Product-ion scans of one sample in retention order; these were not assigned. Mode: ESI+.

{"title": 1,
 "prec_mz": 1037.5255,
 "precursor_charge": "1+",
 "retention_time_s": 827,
 "ms2": {"71.983": 43, "154.091": 45, "161.070": 95, "205.096": 112, "240.215": 62, "249.087": 85, "332.371": 45, "351.155": 45, "351.366": 43, "353.134": 76, "397.159": 45, "404.891": 41, "448.215": 44, "494.074": 46, "575.360": 46, "593.379": 209, "594.378": 64, "611.389": 999, "612.389": 159, "725.419": 74, "743.433": 604, "744.429": 123, "787.648": 43, "791.859": 41, "832.461": 63, "924.398": 43}}

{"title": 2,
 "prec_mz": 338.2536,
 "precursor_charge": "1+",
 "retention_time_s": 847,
 "ms2": {"152.017": 999, "171.139": 513}}

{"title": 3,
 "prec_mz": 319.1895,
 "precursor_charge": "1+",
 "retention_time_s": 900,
 "ms2": {"93.069": 251, "107.084": 219, "109.100": 219, "119.084": 226, "121.100": 252, "133.100": 231, "135.079": 269, "145.100": 221, "147.079": 211, "149.095": 294, "157.100": 274, "161.095": 231, "171.115": 259, "185.095": 263, "185.130": 210, "187.008": 255, "189.126": 232, "199.112": 448, "213.125": 289, "217.120": 316, "227.105": 360, "227.142": 264, "231.135": 296, "241.121": 328, "241.156": 290, "245.115": 492, "245.152": 215, "259.131": 580, "259.168": 213, "273.147": 228, "273.182": 365, "283.165": 219, "287.127": 246, "301.178": 426, "301.214": 245, "319.188": 999}}

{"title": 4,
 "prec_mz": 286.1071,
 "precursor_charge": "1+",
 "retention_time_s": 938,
 "ms2": {"258.077": 53, "268.096": 569, "271.110": 77, "286.103": 999}}

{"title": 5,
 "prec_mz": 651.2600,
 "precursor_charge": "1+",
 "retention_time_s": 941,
 "ms2": {"336.121": 715, "337.124": 999, "338.126": 709}}

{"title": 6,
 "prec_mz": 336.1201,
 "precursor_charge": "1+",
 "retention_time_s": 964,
 "ms2": {"308.090": 48, "336.120": 999}}

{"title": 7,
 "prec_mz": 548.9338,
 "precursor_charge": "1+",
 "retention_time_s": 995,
 "ms2": {"169.013": 116, "174.067": 188, "175.075": 84, "186.016": 119, "299.964": 311, "300.972": 157, "468.977": 999}}

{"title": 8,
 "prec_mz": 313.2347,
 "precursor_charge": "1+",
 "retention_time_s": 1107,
 "ms2": {"253.158": 7, "313.235": 999}}

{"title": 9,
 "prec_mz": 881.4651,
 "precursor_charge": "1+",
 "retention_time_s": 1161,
 "ms2": {"72.887": 38, "83.874": 30, "94.884": 33, "150.828": 33, "190.826": 32, "194.818": 42, "203.223": 32, "221.224": 30, "258.320": 33, "274.340": 39, "334.370": 34, "443.144": 39, "539.298": 77, "580.179": 35, "613.093": 35, "649.875": 38, "774.668": 52, "813.314": 39, "837.480": 103, "865.126": 33, "879.800": 39, "881.463": 999}}

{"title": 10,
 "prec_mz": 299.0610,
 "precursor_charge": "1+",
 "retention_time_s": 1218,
 "ms2": {"62.033": 398, "83.049": 495, "100.893": 384, "111.044": 363, "122.072": 374, "133.101": 574, "159.116": 572, "168.103": 404, "183.118": 545, "197.133": 741, "202.002": 382, "204.031": 591, "211.112": 431, "211.148": 487, "239.108": 496, "239.180": 460, "243.136": 433, "253.158": 595, "253.194": 725, "279.081": 698, "281.192": 463, "284.118": 999, "284.155": 439, "287.999": 730}}

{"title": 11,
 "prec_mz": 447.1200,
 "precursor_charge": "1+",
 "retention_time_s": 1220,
 "ms2": {"73.969": 581, "77.959": 548, "104.059": 602, "121.101": 684, "174.148": 556, "205.766": 569, "222.966": 643, "231.139": 753, "318.274": 572, "364.430": 609, "433.000": 999, "434.011": 839}}

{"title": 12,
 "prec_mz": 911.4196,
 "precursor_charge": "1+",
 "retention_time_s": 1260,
 "ms2": {"198.965": 479, "242.955": 342, "311.090": 542, "355.080": 999, "467.205": 977}}

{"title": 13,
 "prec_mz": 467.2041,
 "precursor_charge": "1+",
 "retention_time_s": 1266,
 "ms2": {"62.981": 43, "198.965": 999, "242.954": 558, "311.090": 672, "312.093": 54, "355.079": 718, "356.083": 64, "467.204": 231}}

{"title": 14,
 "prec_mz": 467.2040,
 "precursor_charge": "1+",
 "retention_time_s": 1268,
 "ms2": {"62.981": 45, "198.964": 999, "242.954": 533, "311.090": 626, "312.093": 52, "355.079": 680, "356.082": 60, "467.204": 226}}

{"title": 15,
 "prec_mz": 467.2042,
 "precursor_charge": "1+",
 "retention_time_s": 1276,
 "ms2": {"62.981": 46, "198.965": 999, "242.954": 569, "311.090": 659, "312.093": 64, "355.080": 690, "356.083": 75, "467.204": 224}}

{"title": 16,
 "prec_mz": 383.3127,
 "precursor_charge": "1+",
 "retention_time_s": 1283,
 "ms2": {"383.085": 162, "383.135": 39, "383.313": 999}}

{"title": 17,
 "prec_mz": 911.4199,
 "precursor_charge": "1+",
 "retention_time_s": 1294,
 "ms2": {"198.965": 463, "242.954": 295, "311.090": 521, "355.079": 988, "467.204": 999}}

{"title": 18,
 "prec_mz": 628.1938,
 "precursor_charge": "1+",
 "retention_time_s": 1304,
 "ms2": {"54.035": 41, "95.086": 40, "115.890": 41, "144.101": 170, "160.174": 43, "162.113": 77, "189.996": 43, "236.149": 999, "248.160": 43, "400.305": 229, "418.316": 345, "428.335": 258, "446.347": 831, "501.586": 41}}

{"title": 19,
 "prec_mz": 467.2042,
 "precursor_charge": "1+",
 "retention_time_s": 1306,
 "ms2": {"62.981": 42, "198.965": 999, "242.954": 579, "311.090": 696, "355.079": 755, "467.205": 250}}

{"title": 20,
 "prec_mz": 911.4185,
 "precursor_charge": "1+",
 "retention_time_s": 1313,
 "ms2": {"198.965": 402, "242.955": 294, "311.090": 500, "355.080": 999, "467.204": 898}}

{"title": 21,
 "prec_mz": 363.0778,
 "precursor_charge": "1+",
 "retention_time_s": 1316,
 "ms2": {"56.928": 7, "79.022": 8, "80.064": 8, "113.887": 8, "123.148": 8, "132.914": 10, "143.084": 9, "249.126": 10, "282.837": 9, "348.056": 33, "363.078": 999}}

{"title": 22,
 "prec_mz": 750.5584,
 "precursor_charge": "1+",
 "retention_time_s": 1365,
 "ms2": {"54.975": 63, "66.883": 67, "71.085": 118, "90.058": 73, "95.867": 65, "106.896": 65, "121.137": 66, "140.094": 71, "155.102": 57, "263.270": 73, "278.723": 63, "327.077": 999, "327.823": 72, "430.163": 69, "453.220": 894, "511.779": 61, "579.356": 382, "660.925": 64, "698.498": 66}}

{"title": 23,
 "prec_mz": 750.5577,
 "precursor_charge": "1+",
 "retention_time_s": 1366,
 "ms2": {"61.053": 55, "71.085": 98, "99.046": 56, "104.909": 68, "162.142": 59, "191.088": 61, "241.124": 56, "256.751": 58, "326.770": 65, "327.079": 973, "376.320": 88, "389.449": 64, "453.218": 999, "460.390": 63, "579.356": 426, "720.673": 60}}

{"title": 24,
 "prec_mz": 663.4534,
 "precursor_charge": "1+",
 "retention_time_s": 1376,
 "ms2": {"383.141": 262, "439.203": 769, "495.266": 999, "551.326": 61}}

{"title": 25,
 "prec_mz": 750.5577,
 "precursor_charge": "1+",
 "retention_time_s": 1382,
 "ms2": {"71.085": 100, "85.100": 82, "327.078": 828, "453.219": 999, "489.044": 43, "495.261": 43, "579.358": 388, "585.496": 41}}

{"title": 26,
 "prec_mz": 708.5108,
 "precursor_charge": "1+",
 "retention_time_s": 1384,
 "ms2": {"383.141": 68, "439.203": 332, "495.266": 999, "551.328": 243}}

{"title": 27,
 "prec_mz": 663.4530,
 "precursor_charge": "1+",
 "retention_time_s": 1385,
 "ms2": {"327.077": 41, "383.140": 273, "439.202": 771, "495.265": 999, "551.332": 72}}

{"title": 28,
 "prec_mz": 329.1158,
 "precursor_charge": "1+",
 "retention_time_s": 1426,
 "ms2": {"89.918": 75, "91.075": 82, "113.925": 63, "118.981": 66, "329.116": 999}}

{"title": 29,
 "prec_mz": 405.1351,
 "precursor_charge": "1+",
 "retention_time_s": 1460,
 "ms2": {"115.964": 937, "128.000": 135, "131.000": 86, "133.975": 999, "140.001": 85, "140.995": 60, "143.000": 152, "145.016": 317, "154.016": 53, "155.036": 109, "155.995": 211, "156.991": 181, "157.016": 51, "158.011": 45, "159.031": 66, "161.010": 125, "163.027": 57, "168.032": 63, "170.011": 44, "171.032": 45, "173.011": 43, "173.047": 156, "181.052": 62, "211.099": 146, "213.931": 231, "231.942": 304, "241.110": 110}}

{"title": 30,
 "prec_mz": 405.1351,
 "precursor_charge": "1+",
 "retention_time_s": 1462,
 "ms2": {"115.964": 999, "116.984": 46, "128.000": 126, "131.000": 89, "133.975": 992, "140.001": 102, "140.995": 62, "143.000": 130, "145.016": 368, "154.016": 49, "155.036": 112, "155.995": 245, "156.991": 172, "157.016": 66, "158.011": 50, "159.032": 50, "161.011": 94, "163.026": 60, "168.032": 53, "169.053": 44, "170.011": 44, "171.032": 55, "173.012": 49, "173.047": 174, "181.052": 62, "183.068": 46, "211.099": 145, "213.931": 213, "231.942": 249, "241.110": 94}}

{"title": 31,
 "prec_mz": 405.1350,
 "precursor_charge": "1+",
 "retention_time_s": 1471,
 "ms2": {"115.964": 999, "128.000": 108, "131.000": 86, "133.974": 924, "140.000": 81, "140.995": 50, "143.000": 118, "145.016": 374, "154.015": 43, "155.036": 96, "155.995": 230, "156.990": 240, "158.011": 61, "158.994": 45, "159.031": 67, "161.010": 115, "163.026": 60, "168.032": 64, "170.011": 40, "171.031": 68, "173.011": 77, "173.047": 149, "181.051": 43, "185.046": 43, "211.099": 169, "213.931": 217, "231.942": 270, "236.947": 46, "241.110": 79}}

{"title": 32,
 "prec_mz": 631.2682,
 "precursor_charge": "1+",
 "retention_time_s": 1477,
 "ms2": {"142.938": 117, "311.126": 226, "343.131": 999, "361.140": 46}}

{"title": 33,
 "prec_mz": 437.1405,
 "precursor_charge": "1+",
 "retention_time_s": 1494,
 "ms2": {"116.972": 72, "189.021": 70, "190.016": 66, "191.037": 290, "193.016": 180, "205.052": 158, "207.032": 211, "208.040": 101, "211.026": 70, "217.053": 154, "218.060": 382, "219.068": 855, "231.068": 339, "232.076": 999, "233.083": 618, "235.062": 124, "245.084": 104, "246.091": 444, "247.099": 97, "249.078": 80, "273.116": 187, "274.123": 213, "286.990": 93, "297.010": 76, "299.025": 115, "311.025": 225, "312.033": 73, "313.040": 82, "325.041": 70, "326.049": 66, "334.168": 215, "353.072": 91, "409.119": 191, "414.124": 240, "432.135": 392, "437.141": 74}}

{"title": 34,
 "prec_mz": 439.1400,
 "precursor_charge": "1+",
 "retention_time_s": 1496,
 "ms2": {"118.968": 73, "192.011": 90, "193.031": 171, "195.011": 225, "196.021": 75, "207.047": 146, "209.028": 122, "213.022": 66, "219.046": 150, "219.067": 150, "220.056": 365, "221.063": 930, "232.076": 133, "233.063": 338, "233.081": 73, "234.071": 999, "235.079": 354, "237.058": 121, "247.079": 69, "248.087": 307, "275.110": 182, "276.118": 206, "288.986": 80, "299.006": 70, "301.020": 136, "313.020": 268, "314.030": 77, "315.035": 93, "327.035": 94, "328.046": 80, "336.163": 118, "341.050": 79, "355.068": 120, "411.116": 208, "416.120": 189, "434.131": 338}}

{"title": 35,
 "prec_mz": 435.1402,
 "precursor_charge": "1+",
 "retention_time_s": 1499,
 "ms2": {"91.054": 62, "209.026": 41, "267.083": 49, "269.099": 67, "351.072": 70, "365.073": 43, "367.066": 126, "369.082": 398, "379.088": 49, "387.093": 51, "389.108": 436, "407.119": 999, "412.124": 299, "430.134": 158}}

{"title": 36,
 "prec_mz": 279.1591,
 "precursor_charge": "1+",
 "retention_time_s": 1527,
 "ms2": {"86.098": 304, "121.949": 273, "124.086": 271, "149.023": 999, "167.033": 412, "177.090": 288, "204.042": 716, "215.940": 273, "219.056": 496}}

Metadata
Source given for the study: environmental samples
MS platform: Q Exactive
Preparation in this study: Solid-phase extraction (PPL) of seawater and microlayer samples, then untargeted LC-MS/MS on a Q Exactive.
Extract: solid-phase extraction (PPL)
Setting: seaspray mesocosm
Material: dissolved organic matter
Study: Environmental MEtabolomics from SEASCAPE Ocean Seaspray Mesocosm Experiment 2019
